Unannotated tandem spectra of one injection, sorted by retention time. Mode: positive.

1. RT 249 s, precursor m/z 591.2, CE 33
 mass/charge    Intensity
-------------------------
       233.3            3
       278.3          100

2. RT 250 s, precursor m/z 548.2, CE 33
 mass/charge    Intensity
-------------------------
       529.7            3
       531.2          100

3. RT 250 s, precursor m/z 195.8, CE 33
 mass/charge    Intensity
-------------------------
       134.1            5
       135.0            4
       151.1            3
       152.0            2
       163.2           31
       164.1          100
       167.1            2
       177.0           13
       178.0            8
       179.0            4
       181.9            5

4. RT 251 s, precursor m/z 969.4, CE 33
 mass/charge    Intensity
-------------------------
       522.4            2
       613.4           20
       645.3           22
       684.6            4
       757.4            3
       775.5           51
       807.4          100
       814.6            3
       846.6            2
       901.4            3
       919.6            4
       935.6            2
       937.4           43

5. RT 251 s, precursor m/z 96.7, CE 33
 mass/charge    Intensity
-------------------------
        67.9            1
        68.9            1
        96.8          100

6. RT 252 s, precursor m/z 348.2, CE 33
 mass/charge    Intensity
-------------------------
       209.1            8
       227.1            3
       313.2           12
       331.0          100

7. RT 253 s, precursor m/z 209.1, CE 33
 mass/charge    Intensity
-------------------------
       111.0            5
       125.0            5
       135.1            2
       149.0            2
       153.0           10
       163.1            3
       173.0            5
       191.1          100

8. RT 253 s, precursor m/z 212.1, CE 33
 mass/charge    Intensity
-------------------------
       195.1          100

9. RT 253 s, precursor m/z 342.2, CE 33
 mass/charge    Intensity
-------------------------
       325.1          100

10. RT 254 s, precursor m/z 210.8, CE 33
 mass/charge    Intensity
-------------------------
       126.2            4
       135.0            7
       149.1            6
       150.1            4
       154.0            7
       164.2            7
       165.1            5
       166.1            4
       174.2            6
       178.1           15
       179.0            4
       192.1          100
       193.1           28
       194.1           16

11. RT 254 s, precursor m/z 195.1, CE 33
 mass/charge    Intensity
-------------------------
       133.0           13
       134.0          100
       135.0           26
       162.9            3

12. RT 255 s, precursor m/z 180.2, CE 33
 mass/charge    Intensity
-------------------------
       132.0           13
       133.1           82
       134.1          100
       135.0           20
       146.8            2
       147.9            4
       151.0            3
       161.1            8
       162.1           10
       163.1           67

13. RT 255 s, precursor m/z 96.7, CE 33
 mass/charge    Intensity
-------------------------
        95.8          100
        96.9           91

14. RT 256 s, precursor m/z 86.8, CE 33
 mass/charge    Intensity
-------------------------
        68.8            1
        86.9          100

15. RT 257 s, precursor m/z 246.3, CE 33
 mass/charge    Intensity
-------------------------
        87.8           13
       101.9           13
       106.1           14
       202.1            6
       228.3          100
       229.2           16

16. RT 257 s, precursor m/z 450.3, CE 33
 mass/charge    Intensity
-------------------------
       433.3          100

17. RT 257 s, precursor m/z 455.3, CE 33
 mass/charge    Intensity
-------------------------
       275.2           24
       293.3           47
       311.5            9
       327.3          100
       328.3           11
       365.1            5
       367.4            7
       385.2           16
       411.4           31
       412.3            8
       419.3            6
       436.7            8
       437.4           24
       438.5            9

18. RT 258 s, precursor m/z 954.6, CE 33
 mass/charge    Intensity
-------------------------
       611.4            3
       627.5            9
       639.4            6
       669.5            6
       760.5           11
       761.5            3
       791.4            7
       792.5          100
       793.6           15
       831.5           14
       922.5            9
       923.6            4

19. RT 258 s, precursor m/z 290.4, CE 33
 mass/charge    Intensity
-------------------------
       228.3          100
       229.3           15
       272.3           11

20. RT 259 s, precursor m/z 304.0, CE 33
 mass/charge    Intensity
-------------------------
       199.1           17
       267.2            3
       271.1            2
       285.3           14
       286.1           11
       286.8          100

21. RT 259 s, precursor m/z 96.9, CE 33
 mass/charge    Intensity
-------------------------
        68.9            1
        96.8          100

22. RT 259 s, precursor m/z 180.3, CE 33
 mass/charge    Intensity
-------------------------
       132.1           14
       132.9           74
       133.9          100
       135.1           19
       148.0            3
       149.0            2
       151.1            2
       161.0            5
       162.9           75
       180.2            2

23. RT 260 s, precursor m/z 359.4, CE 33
 mass/charge    Intensity
-------------------------
       312.4           10
       313.2          100
       314.2           15
       316.4            5
       317.3           25
       318.3            4

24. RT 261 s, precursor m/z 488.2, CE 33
 mass/charge    Intensity
-------------------------
       148.9           41
       166.9            4
       223.0          100
       434.2            2
       434.9            4
       453.1            3
       470.4            4

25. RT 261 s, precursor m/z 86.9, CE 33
 mass/charge    Intensity
-------------------------
        69.0            1
        86.9          100

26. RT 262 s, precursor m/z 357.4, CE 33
 mass/charge    Intensity
-------------------------
       185.0           50
       195.1           61
       236.2            6
       254.3           19
       309.6            7
       311.7           27
       312.3          100
       315.4            8
       316.4           26
       320.7           13
       321.4           14
       322.4            6
       339.0           53
       340.3            7

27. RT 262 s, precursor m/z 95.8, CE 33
 mass/charge    Intensity
-------------------------
        95.1           76
        95.9          100

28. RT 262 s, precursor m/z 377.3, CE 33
 mass/charge    Intensity
-------------------------
       126.9            3
       229.2           12
       273.2           44
       274.3            5
       289.2           12
       290.2            2
       291.2           14
       333.2          100
       334.2           14
       359.1           10
       360.2            2

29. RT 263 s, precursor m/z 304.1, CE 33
 mass/charge    Intensity
-------------------------
       199.0           17
       268.6            2
       269.2            3
       285.2            7
       286.8          100

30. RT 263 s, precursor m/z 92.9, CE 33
 mass/charge    Intensity
-------------------------
        60.9           29
        64.1            1
        74.3            3
        75.0            3
        92.9          100

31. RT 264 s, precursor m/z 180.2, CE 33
 mass/charge    Intensity
-------------------------
       107.0            2
       121.0            2
       123.1            3
       132.0           13
       133.0           76
       134.1           82
       135.0           30
       139.0            2
       145.1            3
       147.9            4
       151.0            4
       161.0            8
       162.1           11
       163.0          100

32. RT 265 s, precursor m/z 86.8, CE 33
 mass/charge    Intensity
-------------------------
        68.9            1
        87.0          100

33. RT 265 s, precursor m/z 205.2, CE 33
 mass/charge    Intensity
-------------------------
       149.0            8
       169.1            9
       170.1           29
       174.1            2
       186.0           45
       187.0          100
       188.0            6

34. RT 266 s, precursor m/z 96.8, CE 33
 mass/charge    Intensity
-------------------------
        95.9          100
        96.9           77

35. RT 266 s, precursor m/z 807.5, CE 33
 mass/charge    Intensity
-------------------------
       448.5            2
       492.3            3
       522.3            7
       613.5           44
       645.4          100
       652.5            5
       684.4           20
       775.5           75
       776.6            4

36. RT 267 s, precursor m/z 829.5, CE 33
 mass/charge    Intensity
-------------------------
       753.6            2
       797.6          100
       798.6           39

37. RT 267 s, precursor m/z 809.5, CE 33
 mass/charge    Intensity
-------------------------
       613.4           23
       614.4           16
       615.4            4
       645.3           18
       646.4           12
       647.5            2
       652.5            3
       653.6            2
       684.5            5
       685.5            4
       775.5          100
       776.5           72
       777.5           16

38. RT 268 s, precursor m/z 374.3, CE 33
 mass/charge    Intensity
-------------------------
       234.9           10
       253.1           14
       328.4            2
       339.0            8
       357.1          100

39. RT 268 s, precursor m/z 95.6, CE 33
 mass/charge    Intensity
-------------------------
        67.0          100

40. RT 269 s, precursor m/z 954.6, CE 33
 mass/charge    Intensity
-------------------------
       627.5            9
       639.4           11
       669.5            8
       760.4            8
       774.6            2
       791.9           13
       792.5          100
       793.5            9
       831.5           12
       922.5            6

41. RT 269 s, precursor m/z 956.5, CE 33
 mass/charge    Intensity
-------------------------
       627.4            7
       639.5           11
       640.5            6
       669.4            5
       760.5            6
       761.4            4
       791.9           12
       792.5          100
       793.5           63
       794.5           18
       831.5           11
       832.5            7
       922.5            7
       923.5            4

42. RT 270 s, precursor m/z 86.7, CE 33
 mass/charge    Intensity
-------------------------
        86.0           63
        86.9          100

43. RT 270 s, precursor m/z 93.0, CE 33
 mass/charge    Intensity
-------------------------
        60.9           29
        74.6            2
        93.0          100

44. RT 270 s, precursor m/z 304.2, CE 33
 mass/charge    Intensity
-------------------------
       199.2           21
       267.3            2
       269.2            2
       285.4           17
       286.3           24
       287.0          100

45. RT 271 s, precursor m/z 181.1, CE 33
 mass/charge    Intensity
-------------------------
       132.0            6
       133.0           71
       134.0          100
       135.0           20
       149.1            8
       160.8            4
       162.0            5
       163.0           41
       164.1            3

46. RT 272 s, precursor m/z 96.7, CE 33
 mass/charge    Intensity
-------------------------
        78.9            1
        97.0          100

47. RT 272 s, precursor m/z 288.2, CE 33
 mass/charge    Intensity
-------------------------
       135.1            3
       190.1            7
       191.2            4
       199.0            6
       221.0            3
       225.1            4
       229.4            3
       252.5           17
       253.2          100
       259.3            3
       268.5            3
       269.4           23
       270.3           30
       271.2           10

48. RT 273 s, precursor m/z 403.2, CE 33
 mass/charge    Intensity
-------------------------
       190.0           21
       208.1            6
       216.1            9
       234.1           69
       235.1            5
       313.3           20
       339.3            4
       356.5           10
       357.3           62
       358.4           18
       359.3           25
       384.5           17
       385.4          100
       386.3           16

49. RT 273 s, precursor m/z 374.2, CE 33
 mass/charge    Intensity
-------------------------
       235.1           15
       253.0            8
       338.9            8
       357.0          100

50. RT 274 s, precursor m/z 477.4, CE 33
 mass/charge    Intensity
-------------------------
       176.0            3
       201.0           29
       202.1            2
       203.1            4
       307.1            4
       315.3            8
       323.4           14
       324.3          100
       325.3           26
       326.4            3
       459.5            4

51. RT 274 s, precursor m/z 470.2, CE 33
 mass/charge    Intensity
-------------------------
       453.4          100

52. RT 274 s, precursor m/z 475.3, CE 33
 mass/charge    Intensity
-------------------------
       330.5           12
       347.2           28
       387.4           17
       405.4           23
       428.3           24
       429.2           24
       430.7           38
       431.6           42
       438.3           12
       439.0           14
       443.5           12
       444.4           12
       456.5          100
       457.4           96

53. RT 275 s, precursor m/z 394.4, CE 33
 mass/charge    Intensity
-------------------------
       191.2           10
       209.1           82
       377.1          100

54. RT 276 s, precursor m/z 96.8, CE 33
 mass/charge    Intensity
-------------------------
        95.9          100
        96.8           81

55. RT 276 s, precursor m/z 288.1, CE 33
 mass/charge    Intensity
-------------------------
       127.1            3
       217.3            3
       235.2            3
       252.5           13
       253.1          100
       269.3            4
       270.0           16

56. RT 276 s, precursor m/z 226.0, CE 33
 mass/charge    Intensity
-------------------------
       209.0          100

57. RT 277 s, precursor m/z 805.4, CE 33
 mass/charge    Intensity
-------------------------
       611.5            9
       641.4            5
       643.3          100
       773.6            2

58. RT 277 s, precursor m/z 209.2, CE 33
 mass/charge    Intensity
-------------------------
       133.0           32
       134.0          100
       135.1           40
       136.0            4

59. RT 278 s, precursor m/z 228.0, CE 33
 mass/charge    Intensity
-------------------------
       210.0          100
       211.2            4

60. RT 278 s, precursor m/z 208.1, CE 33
 mass/charge    Intensity
-------------------------
       132.2            8
       133.1           86
       134.0          100
       135.0           18

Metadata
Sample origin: Nicotiana tabacum
Strain: White Burley
Material: leaf
Method: LC-MS positive ion mode, Thermo LTQ
Project: M-CMV infected Nicotiana tabacum
Accession: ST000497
